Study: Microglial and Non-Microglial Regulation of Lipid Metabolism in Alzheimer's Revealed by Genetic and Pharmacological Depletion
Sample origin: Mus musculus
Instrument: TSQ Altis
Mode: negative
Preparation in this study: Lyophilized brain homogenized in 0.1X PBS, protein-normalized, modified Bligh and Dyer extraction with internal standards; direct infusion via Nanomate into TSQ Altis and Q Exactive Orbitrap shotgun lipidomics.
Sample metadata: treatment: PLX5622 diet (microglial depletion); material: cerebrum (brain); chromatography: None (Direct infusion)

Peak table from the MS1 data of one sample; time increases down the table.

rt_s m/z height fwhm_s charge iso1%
2 520.9 6.7e3 6 - -
3 959.2 1.8e4 5 - -
3 820.0 1.6e4 9 - -
3 829.0 1.5e4 7 - -
3 739.6 7.6e3 7 - -
3 956.4 7.2e3 6 - -
4 802.2 1.6e4 7 - -
4 649.2 1.3e4 5 - -
4 947.3 1.1e4 8 - -
4 661.4 1.1e4 7 - -
4 634.8 1.1e4 5 - -
4 674.3 9.0e3 6 - -
4 553.2 8.2e3 5 - -
4 916.2 6.2e3 8 - -
4 630.2 6.1e3 4 - -
5 738.9 2.0e4 6 - -
5 826.4 1.7e4 4 - -
5 874.2 1.6e4 11 - -
5 746.0 1.5e4 6 - -
5 602.0 1.3e4 7 - -
5 843.2 1.2e4 6 - -
5 781.3 1.2e4 4 - -
5 968.1 8.8e3 9 - -
5 522.8 5.9e3 7 - -
6 928.9 2.2e4 8 - -
6 884.0 1.6e4 7 - -
6 873.1 1.4e4 9 - -
6 905.4 1.3e4 3 - -
6 825.1 1.3e4 7 - -
6 908.5 1.3e4 6 - -
6 715.3 1.2e4 5 - -
6 637.9 1.2e4 4 - -
6 525.3 1.1e4 10 - -
6 900.3 1.1e4 6 - -
6 555.4 1.0e4 7 - -
6 532.0 6.9e3 6 - -
6 575.6 5.5e3 8 - -
6 647.5 5.3e3 5 - -
7 751.2 1.7e4 14 - -
7 743.0 1.7e4 9 - -
7 866.8 1.7e4 10 - -
7 685.3 1.5e4 15 - -
7 955.7 1.5e4 7 - -
7 795.8 1.4e4 5 - -
7 696.8 1.2e4 7 - -
7 856.4 1.1e4 9 - -
7 710.1 1.1e4 10 - -
7 673.8 6.8e3 6 - -
7 548.5 6.8e3 8 - -
7 597.9 5.3e3 6 - -
7 554.0 4.5e3 7 - -
8 737.0 1.9e4 10 - -
8 770.5 1.8e4 7 - -
8 618.2 1.7e4 4 - -
8 798.5 1.6e4 6 1 54
8 701.3 1.5e4 5 - -
8 942.0 1.4e4 5 - -
8 996.2 1.3e4 4 - -
8 700.2 1.3e4 4 - -
8 705.0 1.2e4 11 1 63
8 972.2 1.0e4 6 - -
8 764.8 8.4e3 13 - -
8 621.4 8.0e3 5 - -
8 550.1 7.7e3 8 - -
8 534.2 7.6e3 7 - -
8 924.0 7.4e3 6 - -
8 536.4 7.3e3 5 - -
8 620.0 6.7e3 7 - -
9 815.0 2.7e4 5 - -
9 936.8 1.7e4 10 - -
9 557.2 1.6e4 7 - -
9 886.0 1.6e4 9 - -
9 807.0 1.5e4 5 - -
9 929.7 1.4e4 6 - -
9 992.5 1.4e4 8 - -
9 625.3 1.2e4 9 1 46
9 745.3 9.5e3 4 - -
9 964.4 9.0e3 7 - -
9 570.0 8.7e3 6 - -
9 736.1 8.5e3 9 - -
9 533.6 8.5e3 12 - -
9 731.7 7.6e3 7 - -
10 926.0 2.5e4 14 - -
10 804.4 1.7e4 14 - -
10 962.1 1.7e4 6 - -
10 823.5 1.6e4 6 - -
10 651.1 1.4e4 5 - -
10 740.4 1.4e4 12 - -
10 863.4 1.3e4 6 - -
10 961.4 1.3e4 6 - -
10 912.3 1.2e4 14 - -
10 567.2 1.1e4 13 - -
10 595.1 1.1e4 7 - -
10 620.6 1.0e4 11 - -
10 588.2 9.5e3 5 - -
10 947.0 9.5e3 7 - -
10 826.7 9.1e3 4 - -
10 681.9 7.7e3 11 - -
10 625.6 6.4e3 9 - -
10 668.2 5.5e3 7 - -
11 940.6 2.6e4 6 - -
11 769.6 1.9e4 5 - -
11 964.9 1.7e4 10 - -
11 999.0 1.4e4 7 - -
11 524.0 1.3e4 10 - -
11 537.9 1.1e4 6 - -
11 646.3 1.1e4 6 - -
11 997.7 9.5e3 18 - -
11 733.9 5.3e3 12 - -
11 798.2 5.2e3 4 - -
12 613.8 1.8e4 5 - -
12 928.2 1.7e4 4 - -
12 761.5 1.4e4 11 - -
12 865.4 1.3e4 15 - -
12 623.6 1.1e4 8 - -
12 990.8 1.0e4 6 - -
12 555.0 8.2e3 8 - -
12 725.7 5.5e3 9 - -
13 910.2 2.0e4 9 1 73
13 857.6 1.7e4 15 - -
13 543.1 1.6e4 8 - -
13 901.1 1.6e4 9 - -
13 906.5 1.5e4 7 - -
13 769.0 1.5e4 11 - -
13 942.5 1.1e4 5 - -
13 758.7 1.1e4 9 1 77
13 645.7 9.5e3 7 - -
13 960.3 9.3e3 11 - -
13 503.3 9.1e3 13 - -
13 737.7 9.0e3 5 - -
13 521.5 8.6e3 6 - -
13 617.0 8.2e3 6 - -
13 879.2 7.0e3 9 - -
14 975.7 1.8e4 4 - -
14 982.8 1.4e4 3 - -
14 831.2 1.4e4 8 - -
14 872.1 1.4e4 3 - -
14 572.1 1.1e4 8 - -
14 689.9 1.1e4 12 - -
14 656.6 9.1e3 14 - -
15 842.6 2.8e4 5 1 32
15 853.0 1.9e4 13 1 38
15 784.4 1.7e4 7 - -
15 789.1 1.6e4 6 - -
15 548.2 1.5e4 3 - -
15 756.5 1.3e4 9 - -
15 532.2 1.1e4 3 - -
15 738.7 1.0e4 6 - -
15 582.3 9.5e3 5 - -
15 521.0 9.3e3 11 - -
15 517.9 6.2e3 14 - -
15 612.6 4.5e3 5 - -
16 848.3 2.1e4 7 - -
16 937.4 1.8e4 8 1 77
16 603.0 1.7e4 6 - -
16 862.2 1.7e4 6 - -
16 650.2 1.7e4 7 - -
16 833.3 1.5e4 6 - -
16 897.6 1.4e4 5 - -
16 548.9 1.4e4 9 - -
16 856.1 1.3e4 12 - -
16 762.1 1.2e4 7 - -
16 525.0 1.1e4 11 - -
16 918.5 1.1e4 13 - -
16 512.3 9.9e3 6 - -
16 748.0 8.9e3 9 - -
17 709.3 2.4e4 16 - -
17 942.0 2.1e4 6 - -
17 859.3 1.8e4 10 - -
17 850.3 1.8e4 6 - -
17 699.7 1.6e4 9 - -
17 729.1 1.4e4 8 - -
17 644.5 1.3e4 7 - -
17 944.1 1.2e4 5 - -
17 520.1 1.2e4 8 - -
17 984.8 1.0e4 8 - -
17 640.9 1.0e4 7 - -
17 675.6 8.9e3 9 - -
17 607.4 7.6e3 11 - -
18 634.4 1.9e4 7 - -
18 810.3 1.8e4 7 - -
18 589.2 1.2e4 6 - -
18 766.0 7.5e3 11 - -
18 667.0 7.3e3 7 - -
19 960.7 1.8e4 5 - -
19 700.2 1.6e4 8 - -
19 785.3 1.3e4 7 - -
19 621.1 1.2e4 6 - -
20 829.4 2.6e4 11 1 74
20 817.3 2.6e4 5 - -
20 970.7 2.1e4 5 - -
20 876.2 1.8e4 8 - -
20 676.3 1.7e4 7 - -
20 741.2 1.3e4 9 - -
20 640.1 1.0e4 9 - -
20 539.6 9.1e3 4 - -
21 992.4 3.3e4 14 - -
21 864.9 2.7e4 16 - -
21 968.9 2.7e4 8 - -
21 989.5 2.6e4 4 - -
21 946.6 2.5e4 4 - -
21 922.6 2.3e4 11 - -
21 869.6 2.2e4 10 - -
21 732.9 2.2e4 3 - -
21 895.1 2.1e4 6 1 69
21 928.6 2.0e4 13 - -
21 978.9 1.9e4 6 - -
21 949.1 1.9e4 7 - -
21 921.8 1.7e4 8 - -
21 564.2 1.7e4 17 - -
22 798.6 6.6e4 5 - -
22 837.8 4.1e4 5 - -
22 916.6 3.1e4 5 - -
22 955.4 3.1e4 5 - -
22 819.4 2.9e4 10 - -
22 847.0 2.8e4 8 - -
22 660.4 2.7e4 17 - -
22 597.2 2.7e4 3 - -
22 770.4 2.3e4 4 - -
22 692.2 2.2e4 11 - -
22 855.8 2.1e4 10 - -
22 995.6 2.0e4 5 - -
22 899.2 1.9e4 8 - -
22 991.4 1.9e4 9 - -
22 982.0 1.8e4 10 - -
22 645.3 1.8e4 5 - -
22 945.0 1.8e4 7 - -
22 641.6 1.8e4 5 - -
22 577.5 1.5e4 7 - -
22 757.6 1.5e4 10 - -
22 611.1 1.4e4 6 - -
22 783.9 1.4e4 7 - -
22 567.6 1.4e4 7 - -
23 620.3 4.8e4 6 1 55
23 827.2 4.4e4 11 - -
23 738.3 3.7e4 9 - -
23 704.7 3.5e4 6 - -
23 907.8 3.4e4 14 - -
23 904.6 3.2e4 6 - -
23 750.1 3.2e4 6 - -
23 674.4 3.1e4 9 - -
23 547.0 3.0e4 10 - -
23 858.8 3.0e4 9 - -
23 588.2 3.0e4 8 - -
23 694.3 2.9e4 15 - -
23 842.6 2.8e4 4 - -
23 715.5 2.8e4 11 - -
23 987.2 2.7e4 8 1 63
23 787.6 2.7e4 11 - -
23 938.5 2.7e4 11 1 91
23 934.5 2.5e4 9 1 78
23 873.6 2.4e4 22 - -
23 876.5 2.3e4 6 - -
23 815.7 2.3e4 4 - -
23 649.4 2.3e4 11 - -
23 950.3 2.2e4 13 1 87
23 941.6 2.1e4 18 - -
23 625.6 2.1e4 11 - -
23 731.2 2.0e4 7 - -
23 703.8 2.0e4 12 - -
23 979.6 1.8e4 5 - -
23 782.3 1.4e4 8 - -
24 808.8 5.8e4 7 - -
24 562.4 4.4e4 12 - -
24 932.6 3.1e4 7 - -
24 612.4 2.8e4 6 - -
24 877.3 2.7e4 7 - -
24 920.5 2.5e4 16 - -
24 966.3 2.4e4 10 - -
24 628.6 2.0e4 13 - -
24 954.9 1.8e4 6 - -
24 921.0 1.7e4 8 - -
24 734.0 1.6e4 5 - -
24 969.8 1.6e4 7 - -
25 890.6 5.9e4 14 - -
25 647.3 4.6e4 16 - -
25 784.8 4.0e4 7 - -
25 579.3 3.6e4 16 - -
25 676.4 3.5e4 8 - -
25 745.2 3.4e4 12 - -
25 551.3 3.1e4 9 - -
25 986.7 2.8e4 8 - -
25 980.3 2.2e4 9 - -
25 952.7 2.2e4 6 - -
25 628.3 1.9e4 6 - -
25 990.7 1.8e4 8 - -
25 638.2 1.4e4 10 - -
25 962.1 1.3e4 7 - -
25 542.5 1.1e4 6 - -
25 681.3 1.1e4 6 - -
26 907.0 4.0e4 7 - -
26 884.3 3.5e4 11 - -
26 758.8 3.5e4 14 - -
26 970.5 3.3e4 15 - -
26 906.0 3.2e4 8 - -
26 963.3 2.6e4 9 - -
26 883.3 2.4e4 17 - -
26 634.4 2.3e4 7 - -
26 958.6 2.2e4 8 - -
26 930.1 1.7e4 13 - -
27 846.4 4.9e4 8 - -
27 911.5 4.3e4 7 1 80
27 706.3 4.0e4 9 1 61
27 897.4 3.8e4 13 1 51
27 843.4 3.4e4 19 1 81
27 710.5 3.0e4 8 - -
27 563.0 2.9e4 15 - -
27 711.5 2.7e4 11 - -
27 784.4 2.7e4 7 - -
27 797.9 2.1e4 11 - -
27 640.5 2.1e4 6 - -
27 996.2 2.0e4 6 - -
27 925.6 1.9e4 12 - -
27 599.6 1.6e4 8 - -
27 651.0 1.6e4 4 - -
27 627.6 1.3e4 9 - -
28 754.5 5.8e4 22 - -
28 646.4 4.1e4 25 - -
28 900.7 3.2e4 8 - -
28 615.1 3.2e4 7 1 47
28 552.3 2.8e4 12 - -
28 714.4 2.7e4 9 - -
28 670.4 2.6e4 14 - -
28 899.5 2.0e4 9 - -
29 601.3 4.1e4 18 - -
29 988.5 3.5e4 5 1 95
29 553.3 3.5e4 13 - -
29 507.3 3.4e4 16 - -
29 918.7 3.3e4 13 - -
29 991.1 2.9e4 8 - -
29 760.1 2.8e4 6 - -
29 992.9 2.6e4 16 - -
29 709.6 2.4e4 20 - -
29 946.7 2.1e4 4 - -
29 623.6 1.9e4 8 - -
29 563.6 1.9e4 9 - -
30 719.4 3.8e4 12 - -
30 850.6 3.5e4 4 - -
30 904.8 3.5e4 27 - -
30 631.4 2.8e4 15 - -
30 926.5 2.7e4 16 - -
30 783.4 2.6e4 11 - -
30 937.3 2.6e4 7 - -
30 897.9 2.3e4 5 - -
30 532.3 2.2e4 17 - -
30 952.7 2.0e4 3 - -
30 582.1 1.9e4 9 - -
31 752.7 3.8e4 7 - -
31 849.6 3.3e4 12 - -
31 855.4 2.8e4 22 - -
31 958.9 2.8e4 15 - -
31 896.5 2.7e4 18 - -
31 922.1 2.5e4 6 - -
31 932.0 2.4e4 6 - -
31 997.2 2.1e4 14 - -
32 878.7 4.0e4 26 1 82
32 877.6 3.9e4 7 - -
32 817.2 3.5e4 9 - -
32 583.3 3.4e4 8 - -
32 846.7 3.3e4 23 - -
32 650.4 3.2e4 10 - -
32 908.5 2.9e4 25 - -
32 919.6 2.8e4 13 - -
32 979.7 2.8e4 16 1 79
32 984.6 2.7e4 15 - -
32 949.0 2.6e4 8 - -
32 948.3 2.5e4 31 - -
32 512.3 2.2e4 12 - -
32 620.5 1.9e4 8 - -
32 715.8 1.8e4 8 - -
32 634.3 1.8e4 4 - -
32 974.2 1.4e4 10 - -
33 881.5 4.5e4 18 - -
33 876.7 4.3e4 14 - -
33 882.2 4.2e4 8 - -
33 736.4 3.9e4 17 - -
33 893.5 3.7e4 14 - -
33 830.8 3.6e4 9 - -
33 710.7 3.4e4 8 - -
33 957.3 3.2e4 10 - -
33 960.4 3.1e4 24 - -
33 826.0 2.7e4 10 - -
33 671.8 2.6e4 11 - -
33 706.5 2.3e4 9 - -
33 994.0 2.0e4 11 - -
33 516.2 2.0e4 22 - -
34 721.5 5.6e4 15 - -
34 680.3 4.5e4 5 - -
34 770.6 3.5e4 30 - -
34 839.2 3.5e4 12 - -
34 924.4 3.3e4 13 - -
34 637.3 3.2e4 6 - -
34 657.5 3.2e4 5 1 46
34 902.6 3.0e4 17 - -
34 965.8 2.4e4 13 - -
34 595.1 2.4e4 10 - -
34 910.2 2.3e4 7 - -
34 861.8 1.9e4 9 - -
34 926.0 1.7e4 6 - -
35 717.4 3.6e4 21 - -
